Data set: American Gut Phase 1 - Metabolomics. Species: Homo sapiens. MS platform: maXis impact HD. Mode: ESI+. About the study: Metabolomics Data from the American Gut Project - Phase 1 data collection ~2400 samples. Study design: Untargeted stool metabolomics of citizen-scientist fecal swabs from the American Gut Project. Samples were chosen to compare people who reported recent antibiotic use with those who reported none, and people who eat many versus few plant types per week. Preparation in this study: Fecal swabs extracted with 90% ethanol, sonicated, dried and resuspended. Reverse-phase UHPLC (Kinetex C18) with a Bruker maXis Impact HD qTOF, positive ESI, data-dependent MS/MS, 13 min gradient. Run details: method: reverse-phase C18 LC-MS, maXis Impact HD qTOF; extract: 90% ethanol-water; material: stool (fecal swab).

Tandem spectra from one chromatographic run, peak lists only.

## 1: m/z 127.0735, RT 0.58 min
Major [above 20% of base peak] at m/z 109.0618 127.0746.
Minor [below 20%] at m/z 81.0690 82.0726 83.0737 84.9333 84.9578 95.0242 114.0299.

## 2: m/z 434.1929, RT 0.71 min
Major [above 20% of base peak] at m/z 201.0685 434.1897.
Minor [below 20%] at m/z 169.0951 212.1061 260.1367 319.9815 348.0765 416.1815 417.2498 419.0824.

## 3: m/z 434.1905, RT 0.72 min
Major [above 20% of base peak] at m/z 434.1900.
Minor [below 20%] at m/z 127.0824 150.0042 151.0860 166.0807 169.0956 272.1438 291.1845 368.0251 373.8028.

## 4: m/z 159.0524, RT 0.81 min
Major [above 20% of base peak] at m/z 100.0749.
Minor [below 20%] at m/z 106.9853 111.0561 112.0726 113.1074 113.9632 114.9664 126.0443 135.9487 149.9928.

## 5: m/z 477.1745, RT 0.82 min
Major [above 20% of base peak] at m/z 127.9987 477.1695.
Minor [below 20%] at m/z 200.0585 242.0948 248.0821 270.8948 276.0696 277.0720 316.9487 378.9690.

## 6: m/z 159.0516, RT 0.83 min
Major [above 20% of base peak] at m/z 100.0741 106.9930.
Minor [below 20%] at m/z 97.9674 112.0744 113.1077 114.9679 116.0676 118.9417 124.9967 141.0875.

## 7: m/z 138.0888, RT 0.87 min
Major [above 20% of base peak] at m/z 126.0422 135.0467 138.0911.
Minor [below 20%] at m/z 79.0196 94.0649 104.0285 116.9239 117.0376 120.0438 125.9527.

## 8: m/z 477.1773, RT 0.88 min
Major [above 20% of base peak] at m/z 258.0626 276.0744 477.1785.
Minor [below 20%] at m/z 155.9959 200.0585 259.0644 315.0059 436.0323 459.1544 462.0487.

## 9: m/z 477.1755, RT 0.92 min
Major [above 20% of base peak] at m/z 127.9978 217.1054 258.0590 276.0780 477.1794.
Minor [below 20%] at m/z 200.0685 218.0721 320.3247 347.1086 365.0752.

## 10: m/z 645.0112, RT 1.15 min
Major [above 20% of base peak] at m/z 243.0314 333.9593 357.3005 362.8326 387.4396 442.9558 460.2830 475.9879 480.9836 645.0051.

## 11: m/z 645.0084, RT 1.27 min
Major [above 20% of base peak] at m/z 137.0150 227.0328 478.0420 490.4953 512.9072 527.5160 551.8745 597.9667 641.9881 645.0164.

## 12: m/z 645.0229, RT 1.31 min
Major [above 20% of base peak] at m/z 122.9734 242.0789 277.0612 366.9876 419.4458 473.2508 479.0077 537.0377 583.8087 603.0320.

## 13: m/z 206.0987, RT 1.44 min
Major [above 20% of base peak] at m/z 118.0632 146.0573 159.0891 188.0690.
Minor [below 20%] at m/z 141.9574 142.0659 144.0788 160.0925 170.0591 186.0581.

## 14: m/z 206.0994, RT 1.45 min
Major [above 20% of base peak] at m/z 146.0582 188.0685.
Minor [below 20%] at m/z 115.0531 118.0620 132.0809 143.0705 144.0788 147.0636 164.0929 189.0691.

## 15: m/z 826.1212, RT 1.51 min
Major [above 20% of base peak] at m/z 188.0696 622.0320.
Minor [below 20%] at m/z 131.0646 146.0535 189.0741 205.0933 212.9191 227.0789 269.9313 674.9614.

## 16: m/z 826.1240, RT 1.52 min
Major [above 20% of base peak] at m/z 188.0626 205.0934 622.0284 623.0352.
Minor [below 20%] at m/z 144.0629 268.9811 517.3773 541.0155 558.0070 789.0656.

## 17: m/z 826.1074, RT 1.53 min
Major [above 20% of base peak] at m/z 188.0710 205.0953 622.0303.
Minor [below 20%] at m/z 172.8831 528.4358 559.9033 563.5062 588.3770 623.0345 698.4694.

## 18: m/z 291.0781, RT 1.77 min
Major [above 20% of base peak] at m/z 289.0893 291.0786.
Minor [below 20%] at m/z 133.0164 143.1125 175.8961 177.0453 231.0833 244.0708 289.0562 289.1828.

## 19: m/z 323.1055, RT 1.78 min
Major [above 20% of base peak] at m/z 277.0934.
Minor [below 20%] at m/z 120.0827 189.0450 207.0529 207.1072 233.0688 251.0744 295.1049 321.0293 323.1063.

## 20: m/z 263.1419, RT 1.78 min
Major [above 20% of base peak] at m/z 261.1297.
Minor [below 20%] at m/z 112.0863 131.0393 203.0511 205.0942 245.1213 247.9791.

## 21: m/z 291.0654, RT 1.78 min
Major [above 20% of base peak] at m/z 289.0871.
Minor [below 20%] at m/z 101.0338 120.0793 151.0302 163.0315 203.0554 221.0711 231.0818 243.0866 274.1170.

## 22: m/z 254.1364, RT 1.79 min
Major [above 20% of base peak] at m/z 87.0419 89.0574 103.0370 121.0845 133.0857 207.1210 235.1157 239.1462.
Minor [below 20%] at m/z 131.0673 151.0930.

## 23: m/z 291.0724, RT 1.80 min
Major [above 20% of base peak] at m/z 289.0861.
Minor [below 20%] at m/z 118.0795 177.0425 178.9243 190.0785 203.0609 206.9827 218.0244 249.0480 264.1532.

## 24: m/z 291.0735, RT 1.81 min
Major [above 20% of base peak] at m/z 289.0884.
Minor [below 20%] at m/z 158.9679 195.0616 199.0863 226.9474 231.0819 262.9047 265.0931 269.1075 274.9193.

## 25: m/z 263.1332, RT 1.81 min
Major [above 20% of base peak] at m/z 261.1300 263.1354.
Minor [below 20%] at m/z 87.0421 119.0844 160.9002 204.8959 207.0459 216.9899 226.1066 251.9818.

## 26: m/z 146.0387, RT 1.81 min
Major [above 20% of base peak] at m/z 146.0405.
Minor [below 20%] at m/z 100.9869 111.0205 116.9227 122.0405 127.0023 131.9619 133.0310 134.0050 142.0379.

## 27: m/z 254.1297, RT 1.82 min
Major [above 20% of base peak] at m/z 89.0578 103.0378 121.0834 133.0830 207.1207 239.1483.
Minor [below 20%] at m/z 87.0420 131.0680 147.0623 235.1164.

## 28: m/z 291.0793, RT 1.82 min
Major [above 20% of base peak] at m/z 289.0889 291.0818.
Minor [below 20%] at m/z 110.0985 152.8335 177.0444 191.1228 201.9871 231.0792 248.0356 265.9963.

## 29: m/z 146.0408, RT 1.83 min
Major [above 20% of base peak] at m/z 146.0408.
Minor [below 20%] at m/z 104.0300 113.0324 117.0378 122.0248 123.9644 125.0255 126.0423 126.9530 135.0482.

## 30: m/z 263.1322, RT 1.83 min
Major [above 20% of base peak] at m/z 261.1308 263.1338.
Minor [below 20%] at m/z 90.0669 191.0334 210.9818 261.0374.
